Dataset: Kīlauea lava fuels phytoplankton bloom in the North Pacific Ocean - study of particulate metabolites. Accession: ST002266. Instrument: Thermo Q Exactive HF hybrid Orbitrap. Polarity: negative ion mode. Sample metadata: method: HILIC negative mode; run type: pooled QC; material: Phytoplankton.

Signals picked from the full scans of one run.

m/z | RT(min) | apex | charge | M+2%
211.882 | 5.17 | 1.2e5 | - | -
109.040 | 5.18 | 2.2e5 | - | -
270.751 | 5.20 | 6.1e4 | - | -
63.991 | 5.22 | 1.9e5 | - | -
235.954 | 5.25 | 3.6e5 | - | -
193.066 | 5.25 | 9.9e4 | - | -
273.077 | 5.26 | 2.4e5 | - | -
60.976 | 5.28 | 1.0e5 | - | -
62.984 | 5.29 | 9.8e4 | - | -
313.932 | 5.31 | 2.2e5 | - | -
161.913 | 5.31 | 6.4e4 | - | -
93.033 | 5.32 | 2.8e5 | - | -
227.725 | 5.32 | 1.2e5 | - | -
212.834 | 5.32 | 8.0e4 | - | -
60.979 | 5.34 | 1.0e5 | - | -
61.003 | 5.35 | 1.2e5 | - | -
206.163 | 5.35 | 7.0e4 | - | -
141.001 | 5.37 | 2.0e5 | - | -
73.028 | 5.40 | 2.6e5 | - | -
109.040 | 5.40 | 2.2e5 | - | -
206.046 | 5.40 | 6.3e4 | - | -
132.867 | 5.40 | 6.0e4 | - | -
143.034 | 5.40 | 4.2e4 | - | -
156.996 | 5.42 | 6.0e4 | - | -
152.035 | 5.42 | 5.0e4 | - | -
152.038 | 5.43 | 1.5e5 | - | -
91.039 | 5.45 | 6.9e4 | - | -
61.027 | 5.46 | 2.0e5 | - | -
105.935 | 5.46 | 1.0e5 | - | -
134.046 | 5.48 | 1.2e5 | - | -
265.148 | 5.48 | 9.9e4 | - | -
124.990 | 5.48 | 8.6e4 | - | -
250.145 | 5.48 | 7.0e4 | - | -
92.049 | 5.49 | 1.9e5 | - | -
238.109 | 5.49 | 1.1e5 | - | -
411.090 | 5.51 | 1.8e5 | - | -
473.283 | 5.53 | 1.1e5 | - | -
235.121 | 5.54 | 1.2e5 | - | -
212.938 | 5.54 | 9.0e4 | - | -
156.066 | 5.54 | 7.5e4 | - | -
61.010 | 5.56 | 1.2e5 | - | -
196.903 | 5.56 | 6.5e4 | - | -
194.031 | 5.56 | 6.2e4 | - | -
126.904 | 5.56 | 5.7e4 | - | -
239.113 | 5.56 | 4.9e4 | - | -
180.090 | 5.57 | 1.8e5 | - | -
212.873 | 5.57 | 7.0e4 | - | -
226.108 | 5.57 | 6.8e4 | - | -
227.729 | 5.59 | 1.0e5 | - | -
178.081 | 5.60 | 1.5e5 | - | -
390.176 | 5.62 | 1.8e5 | - | -
220.998 | 5.62 | 1.6e5 | - | -
136.039 | 5.62 | 1.5e5 | - | -
210.071 | 5.62 | 8.5e4 | - | -
135.097 | 5.63 | 2.9e5 | - | -
84.008 | 5.63 | 1.0e5 | - | -
136.936 | 5.63 | 6.5e4 | - | -
170.082 | 5.63 | 5.7e4 | - | -
243.062 | 5.68 | 1.3e5 | - | -
61.027 | 5.70 | 1.8e5 | - | -
61.017 | 5.70 | 1.6e5 | - | -
125.899 | 5.70 | 1.4e5 | - | -
206.046 | 5.70 | 7.3e4 | - | -
166.017 | 5.70 | 6.1e4 | - | -
61.036 | 5.71 | 1.5e5 | - | -
239.113 | 5.71 | 5.6e4 | - | -
306.058 | 5.74 | 9.9e4 | - | -
60.869 | 5.76 | 3.3e5 | - | -
251.079 | 5.76 | 1.5e5 | - | -
199.170 | 5.76 | 1.1e5 | - | -
226.108 | 5.76 | 6.3e4 | - | -
61.037 | 5.78 | 8.7e4 | - | -
149.076 | 5.78 | 7.6e4 | - | -
211.282 | 5.78 | 6.4e4 | - | -
214.832 | 5.79 | 4.9e4 | - | -
60.869 | 5.81 | 3.6e5 | - | -
279.039 | 5.81 | 1.3e5 | - | -
61.017 | 5.82 | 1.2e5 | - | -
205.867 | 5.82 | 6.8e4 | - | -
87.008 | 5.82 | 5.6e4 | - | -
196.903 | 5.84 | 4.3e4 | - | -
137.027 | 5.85 | 1.1e5 | - | -
164.071 | 5.87 | 2.0e5 | - | -
98.024 | 5.87 | 5.8e4 | - | -
310.902 | 5.88 | 1.5e5 | - | -
281.249 | 5.90 | 9.1e4 | - | -
212.873 | 5.90 | 8.1e4 | - | -
172.121 | 5.97 | 7.9e4 | - | -
195.905 | 5.98 | 2.5e5 | - | -
292.892 | 6.00 | 2.1e5 | - | -
311.169 | 6.00 | 1.0e5 | - | -
61.115 | 6.01 | 3.0e5 | - | -
60.869 | 6.01 | 2.9e5 | - | -
238.128 | 6.01 | 2.3e5 | - | -
117.018 | 6.01 | 6.5e4 | - | -
211.282 | 6.01 | 6.3e4 | - | -
87.044 | 6.03 | 3.4e5 | - | -
214.080 | 6.03 | 3.2e5 | - | -
61.004 | 6.03 | 1.3e5 | - | -
286.912 | 6.03 | 1.2e5 | - | -
129.091 | 6.03 | 7.6e4 | - | -
117.928 | 6.04 | 2.9e5 | - | -
203.869 | 6.04 | 1.1e5 | - | -
107.035 | 6.06 | 2.9e5 | - | -
60.967 | 6.06 | 1.4e5 | - | -
210.932 | 6.06 | 1.4e5 | - | -
194.940 | 6.06 | 1.1e5 | - | -
61.017 | 6.07 | 1.2e5 | - | -
118.926 | 6.07 | 7.8e4 | - | -
338.910 | 6.09 | 9.9e4 | - | -
205.867 | 6.09 | 5.6e4 | - | -
61.027 | 6.11 | 2.0e5 | - | -
61.009 | 6.11 | 1.6e5 | - | -
137.027 | 6.11 | 9.6e4 | - | -
214.080 | 6.12 | 2.7e5 | - | -
112.998 | 6.12 | 7.6e4 | - | -
86.024 | 6.12 | 4.9e4 | - | -
109.040 | 6.14 | 2.3e5 | - | -
82.040 | 6.14 | 2.2e5 | - | -
157.050 | 6.14 | 1.1e5 | - | -
140.071 | 6.15 | 6.9e4 | - | -
125.899 | 6.17 | 1.2e5 | - | -
117.091 | 6.17 | 6.1e4 | - | -
127.896 | 6.18 | 5.0e4 | - | -
196.903 | 6.20 | 5.9e4 | - | -
346.924 | 6.21 | 2.9e5 | - | -
366.036 | 6.21 | 1.3e5 | - | -
164.035 | 6.21 | 1.2e5 | - | -
215.092 | 6.21 | 7.2e4 | - | -
306.069 | 6.23 | 2.3e5 | - | -
377.143 | 6.26 | 1.2e5 | - | -
227.727 | 6.28 | 1.3e5 | - | -
272.884 | 6.29 | 1.8e5 | - | -
61.027 | 6.29 | 1.5e5 | - | -
132.867 | 6.31 | 6.8e4 | - | -
227.201 | 6.32 | 1.3e5 | - | -
96.984 | 6.36 | 1.6e5 | - | -
260.129 | 6.36 | 7.2e4 | - | -
136.936 | 6.37 | 7.9e4 | - | -
338.909 | 6.37 | 7.8e4 | - | -
286.912 | 6.39 | 7.4e4 | - | -
118.926 | 6.39 | 6.2e4 | - | -
61.002 | 6.40 | 1.6e5 | - | -
309.113 | 6.40 | 5.9e4 | - | -
192.911 | 6.42 | 8.4e4 | - | -
135.030 | 6.45 | 2.6e5 | - | -
325.185 | 6.45 | 8.4e4 | - | -
148.112 | 6.45 | 6.2e4 | - | -
311.169 | 6.46 | 7.0e4 | - | -
61.027 | 6.51 | 1.9e5 | - | -
426.839 | 6.51 | 8.2e4 | - | -
129.091 | 6.51 | 7.2e4 | - | -
81.952 | 6.51 | 5.2e4 | - | -
61.036 | 6.53 | 1.6e5 | - | -
109.040 | 6.53 | 9.7e4 | - | -
61.002 | 6.56 | 2.3e5 | - | -
61.003 | 6.56 | 1.3e5 | - | -
227.723 | 6.56 | 1.1e5 | - | -
170.082 | 6.56 | 7.8e4 | - | -
157.012 | 6.56 | 6.6e4 | - | -
281.249 | 6.57 | 9.9e4 | - | -
313.932 | 6.57 | 5.5e4 | - | -
135.035 | 6.57 | 5.5e4 | - | -
60.979 | 6.59 | 1.1e5 | - | -
226.108 | 6.59 | 8.6e4 | - | -
61.998 | 6.60 | 1.4e5 | - | -
192.911 | 6.60 | 7.8e4 | - | -
156.066 | 6.60 | 5.4e4 | - | -
239.113 | 6.60 | 5.1e4 | - | -
157.015 | 6.62 | 3.5e5 | - | -
214.080 | 6.62 | 2.7e5 | - | -
60.957 | 6.62 | 1.7e5 | - | -
140.965 | 6.62 | 5.5e4 | - | -
60.974 | 6.63 | 1.5e5 | - | -
226.083 | 6.63 | 1.0e5 | - | -
238.109 | 6.63 | 8.5e4 | - | -
211.282 | 6.63 | 8.3e4 | - | -
212.872 | 6.63 | 7.3e4 | - | -
167.053 | 6.63 | 6.4e4 | - | -
60.967 | 6.65 | 1.2e5 | - | -
61.009 | 6.67 | 1.1e5 | - | -
338.910 | 6.68 | 9.1e4 | - | -
140.071 | 6.70 | 1.0e5 | - | -
169.017 | 6.71 | 9.6e4 | - | -
101.023 | 6.71 | 9.0e4 | - | -
280.265 | 6.71 | 7.5e4 | - | -
148.961 | 6.71 | 5.4e4 | - | -
165.019 | 6.74 | 5.8e4 | - | -
152.034 | 6.77 | 6.9e4 | - | -
227.722 | 6.79 | 1.1e5 | - | -
115.039 | 6.79 | 9.2e4 | - | -
206.163 | 6.79 | 6.9e4 | - | -
60.869 | 6.80 | 3.6e5 | - | -
83.024 | 6.80 | 3.6e5 | - | -
109.040 | 6.80 | 2.3e5 | - | -
61.017 | 6.80 | 1.5e5 | - | -
91.029 | 6.80 | 1.2e5 | - | -
92.024 | 6.80 | 9.6e4 | - | -
117.055 | 6.80 | 8.4e4 | - | -
281.249 | 6.83 | 7.1e4 | - | -
129.091 | 6.83 | 6.8e4 | - | -
214.832 | 6.85 | 6.2e4 | - | -
60.869 | 6.88 | 3.3e5 | - | -
152.001 | 6.88 | 1.4e5 | - | -
163.061 | 6.88 | 4.6e4 | - | -
109.040 | 6.91 | 1.9e5 | - | -
107.035 | 6.91 | 1.8e5 | - | -
224.045 | 6.91 | 6.0e4 | - | -
283.130 | 6.92 | 1.9e5 | - | -
239.113 | 6.94 | 5.3e4 | - | -
96.959 | 6.95 | 3.0e5 | - | -
227.725 | 6.97 | 1.1e5 | - | -
156.066 | 6.97 | 5.6e4 | - | -
157.050 | 6.97 | 4.5e4 | - | -
110.035 | 7.00 | 6.9e4 | - | -
112.998 | 7.00 | 6.8e4 | - | -
325.185 | 7.02 | 7.8e4 | - | -
117.018 | 7.03 | 5.1e4 | - | -
134.894 | 7.05 | 6.2e4 | - | -
107.933 | 7.05 | 5.7e4 | - | -
155.946 | 7.06 | 1.9e5 | - | -
235.954 | 7.06 | 1.2e5 | - | -
95.975 | 7.06 | 9.6e4 | - | -
311.169 | 7.06 | 9.3e4 | - | -
233.154 | 7.06 | 7.3e4 | - | -
196.903 | 7.06 | 6.7e4 | - | -
130.086 | 7.08 | 2.9e5 | - | -
292.892 | 7.09 | 1.9e5 | - | -
426.839 | 7.11 | 1.0e5 | - | -
571.435 | 7.11 | 6.4e4 | - | -
150.937 | 7.11 | 4.9e4 | - | -
232.925 | 7.12 | 3.3e5 | - | -
174.954 | 7.12 | 1.9e5 | - | -
310.902 | 7.12 | 1.5e5 | - | -
60.975 | 7.12 | 8.5e4 | - | -
170.082 | 7.12 | 8.4e4 | - | -
174.961 | 7.12 | 7.9e4 | - | -
115.039 | 7.12 | 5.8e4 | - | -
161.045 | 7.12 | 5.7e4 | - | -
98.024 | 7.14 | 9.6e4 | - | -
212.018 | 7.14 | 6.2e4 | - | -
164.035 | 7.15 | 1.8e5 | - | -
192.911 | 7.15 | 9.3e4 | - | -
60.957 | 7.17 | 1.7e5 | - | -
229.144 | 7.17 | 1.1e5 | - | -
338.910 | 7.17 | 1.1e5 | - | -
286.912 | 7.17 | 8.6e4 | - | -
156.996 | 7.17 | 6.6e4 | - | -
208.934 | 7.18 | 2.9e5 | - | -
64.000 | 7.18 | 8.3e4 | - | -
280.265 | 7.18 | 7.0e4 | - | -
226.108 | 7.18 | 5.9e4 | - | -
102.988 | 7.20 | 9.3e4 | - | -
137.027 | 7.20 | 8.7e4 | - | -
156.943 | 7.23 | 1.5e5 | - | -
116.949 | 7.23 | 6.4e4 | - | -
148.961 | 7.25 | 9.8e4 | - | -
118.926 | 7.25 | 7.0e4 | - | -
187.061 | 7.25 | 6.1e4 | - | -
215.128 | 7.26 | 1.7e5 | - | -
60.974 | 7.26 | 1.5e5 | - | -
161.045 | 7.26 | 1.5e5 | - | -
256.086 | 7.26 | 1.3e5 | - | -
60.979 | 7.26 | 7.3e4 | - | -
117.055 | 7.26 | 5.0e4 | - | -
173.957 | 7.28 | 3.1e5 | - | -
95.024 | 7.28 | 6.3e4 | - | -
214.081 | 7.29 | 2.2e5 | - | -
61.003 | 7.29 | 1.9e5 | - | -
159.077 | 7.29 | 8.1e4 | - | -
61.010 | 7.31 | 1.3e5 | - | -
165.040 | 7.31 | 5.5e4 | - | -
138.030 | 7.32 | 8.5e4 | - | -
152.035 | 7.32 | 5.2e4 | - | -
170.082 | 7.34 | 9.2e4 | - | -
206.163 | 7.34 | 6.5e4 | - | -
156.066 | 7.34 | 6.2e4 | - | -
160.061 | 7.35 | 2.0e5 | - | -
125.899 | 7.35 | 1.9e5 | - | -
180.052 | 7.35 | 1.4e5 | - | -
118.926 | 7.35 | 6.2e4 | - | -
119.034 | 7.37 | 1.6e5 | - | -
377.142 | 7.37 | 6.1e4 | - | -
211.281 | 7.37 | 6.0e4 | - | -
131.083 | 7.38 | 2.8e5 | - | -
212.938 | 7.38 | 9.6e4 | - | -
129.091 | 7.38 | 7.0e4 | - | -
328.906 | 7.38 | 5.6e4 | - | -
98.024 | 7.40 | 7.7e4 | - | -
227.726 | 7.41 | 1.0e5 | - | -
215.092 | 7.41 | 7.4e4 | - | -
99.925 | 7.43 | 1.3e5 | - | -
122.975 | 7.43 | 1.1e5 | - | -
108.986 | 7.43 | 9.0e4 | - | -
214.833 | 7.43 | 6.9e4 | - | -
128.993 | 7.45 | 1.5e5 | - | -
61.998 | 7.45 | 1.2e5 | - | -
117.091 | 7.45 | 6.8e4 | - | -
61.017 | 7.46 | 2.4e5 | - | -
157.012 | 7.46 | 6.5e4 | - | -
95.983 | 7.47 | 2.8e5 | - | -
125.990 | 7.47 | 1.3e5 | - | -
151.062 | 7.49 | 3.3e5 | - | -
178.071 | 7.49 | 2.6e5 | - | -
127.896 | 7.49 | 8.7e4 | - | -
117.018 | 7.49 | 7.2e4 | - | -
281.249 | 7.49 | 6.0e4 | - | -
61.027 | 7.54 | 2.1e5 | - | -
212.834 | 7.54 | 1.0e5 | - | -
302.001 | 7.55 | 1.8e5 | - | -
60.974 | 7.55 | 1.4e5 | - | -
137.027 | 7.55 | 8.1e4 | - | -
60.967 | 7.57 | 1.1e5 | - | -
411.090 | 7.57 | 7.8e4 | - | -
60.957 | 7.58 | 1.9e5 | - | -
283.630 | 7.58 | 9.3e4 | - | -
266.090 | 7.58 | 8.9e4 | - | -
168.049 | 7.61 | 2.7e5 | - | -
61.009 | 7.61 | 1.2e5 | - | -
64.000 | 7.61 | 9.7e4 | - | -
214.832 | 7.61 | 7.8e4 | - | -
473.284 | 7.61 | 6.1e4 | - | -
214.081 | 7.63 | 2.8e5 | - | -
137.940 | 7.63 | 9.0e4 | - | -
61.004 | 7.64 | 1.3e5 | - | -
61.027 | 7.66 | 2.2e5 | - | -
78.966 | 7.66 | 2.0e5 | - | -
210.932 | 7.66 | 1.1e5 | - | -
428.837 | 7.66 | 1.0e5 | - | -
346.872 | 7.68 | 2.0e5 | - | -
140.071 | 7.68 | 9.9e4 | - | -
108.986 | 7.68 | 7.8e4 | - | -
115.039 | 7.69 | 8.0e4 | - | -
118.926 | 7.69 | 7.5e4 | - | -
125.899 | 7.71 | 1.6e5 | - | -
109.005 | 7.74 | 1.8e5 | - | -
298.957 | 7.75 | 2.2e5 | - | -
272.884 | 7.75 | 1.8e5 | - | -
72.992 | 7.75 | 9.5e4 | - | -
77.968 | 7.77 | 2.1e5 | - | -
155.001 | 7.77 | 1.9e5 | - | -
60.967 | 7.77 | 1.4e5 | - | -
235.121 | 7.77 | 9.4e4 | - | -
98.024 | 7.77 | 8.3e4 | - | -
199.170 | 7.77 | 8.1e4 | - | -
267.074 | 7.79 | 3.2e5 | - | -
93.033 | 7.79 | 3.1e5 | - | -
61.027 | 7.79 | 2.1e5 | - | -
105.935 | 7.79 | 1.4e5 | - | -
376.934 | 7.79 | 1.3e5 | - | -
212.937 | 7.79 | 9.9e4 | - | -
122.975 | 7.80 | 7.1e4 | - | -
109.040 | 7.82 | 3.5e5 | - | -
184.007 | 7.82 | 1.0e5 | - | -
227.201 | 7.86 | 9.5e4 | - | -
203.082 | 7.88 | 1.6e5 | - | -
140.071 | 7.88 | 9.0e4 | - | -
310.902 | 7.88 | 6.7e4 | - | -
265.148 | 7.90 | 9.3e4 | - | -
150.937 | 7.90 | 8.1e4 | - | -
138.019 | 7.90 | 8.1e4 | - | -
61.005 | 7.93 | 1.1e5 | - | -
84.008 | 7.93 | 1.1e5 | - | -
227.725 | 7.94 | 1.1e5 | - | -
60.869 | 7.96 | 2.9e5 | - | -
195.905 | 7.96 | 2.3e5 | - | -
426.839 | 7.96 | 1.1e5 | - | -
152.970 | 7.97 | 8.5e4 | - | -
224.045 | 7.97 | 5.5e4 | - | -
60.979 | 7.99 | 1.1e5 | - | -
60.976 | 7.99 | 1.1e5 | - | -
136.039 | 7.99 | 9.8e4 | - | -
116.949 | 8.01 | 8.8e4 | - | -
192.911 | 8.01 | 8.5e4 | - | -
129.091 | 8.01 | 7.9e4 | - | -
60.957 | 8.02 | 2.3e5 | - | -
61.010 | 8.02 | 1.3e5 | - | -
133.984 | 8.02 | 1.2e5 | - | -
428.837 | 8.02 | 7.9e4 | - | -
196.903 | 8.02 | 6.6e4 | - | -
214.081 | 8.04 | 2.6e5 | - | -
146.045 | 8.04 | 1.1e5 | - | -
311.169 | 8.04 | 8.8e4 | - | -
127.896 | 8.04 | 7.1e4 | - | -
156.943 | 8.07 | 1.2e5 | - | -
60.973 | 8.07 | 1.1e5 | - | -
140.965 | 8.07 | 1.0e5 | - | -
190.974 | 8.07 | 9.9e4 | - | -
107.933 | 8.07 | 6.9e4 | - | -
206.952 | 8.07 | 6.3e4 | - | -
125.899 | 8.08 | 1.7e5 | - | -
129.055 | 8.08 | 6.7e4 | - | -
172.976 | 8.10 | 9.5e4 | - | -
211.282 | 8.10 | 7.5e4 | - | -
268.071 | 8.11 | 1.7e5 | - | -
61.010 | 8.11 | 1.3e5 | - | -
134.981 | 8.11 | 1.0e5 | - | -
60.869 | 8.13 | 3.6e5 | - | -
212.937 | 8.13 | 1.2e5 | - | -
292.892 | 8.13 | 1.1e5 | - | -
